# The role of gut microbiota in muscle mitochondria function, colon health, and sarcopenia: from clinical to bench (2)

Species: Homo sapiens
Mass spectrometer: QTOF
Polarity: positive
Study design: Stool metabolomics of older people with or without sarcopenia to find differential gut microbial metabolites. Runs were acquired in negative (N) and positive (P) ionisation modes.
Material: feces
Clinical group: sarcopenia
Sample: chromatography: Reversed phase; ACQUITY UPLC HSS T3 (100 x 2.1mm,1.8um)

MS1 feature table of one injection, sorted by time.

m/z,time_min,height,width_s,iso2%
403.162,4.94,6.8e2,2,-
229.141,4.96,4.5e2,23,-
173.960,4.96,3.6e2,12,-
607.311,4.97,5.1e2,18,-
375.189,4.98,3.7e2,2,-
181.122,4.99,3.3e2,18,-
82.998,4.99,3.2e2,6,-
213.149,5.00,3.7e2,44,-
107.070,5.02,4.4e2,31,-
155.975,5.02,2.5e2,5,-
589.303,5.03,4.0e2,8,-
473.250,5.03,3.7e2,2,-
130.159,5.03,2.9e2,10,-
99.044,5.03,2.5e2,7,-
235.131,5.04,5.8e2,56,-
113.060,5.04,4.1e2,18,-
353.149,5.04,6.1e2,3,-
579.348,5.04,3.2e2,3,-
255.159,5.05,3.5e2,8,-
543.295,5.06,1.2e3,4,-
253.142,5.07,5.1e2,23,-
193.122,5.07,2.6e2,3,-
387.188,5.08,8.4e2,3,-
195.138,5.08,7.4e2,50,-
211.133,5.08,3.5e2,7,-
633.292,5.08,4.3e2,3,-
309.205,5.09,8.2e2,44,-
291.195,5.09,3.1e2,3,-
381.310,5.10,9.9e2,4,-
452.311,5.10,4.9e2,8,-
467.263,5.10,4.6e2,2,-
321.169,5.10,3.8e2,13,-
453.284,5.11,5.2e2,2,-
491.261,5.11,3.7e2,3,-
375.189,5.11,2.6e2,4,-
563.320,5.11,2.3e2,2,-
353.206,5.12,1.3e3,3,-
493.276,5.12,1.3e3,3,-
494.287,5.13,5.2e2,2,-
342.227,5.13,4.8e2,73,-
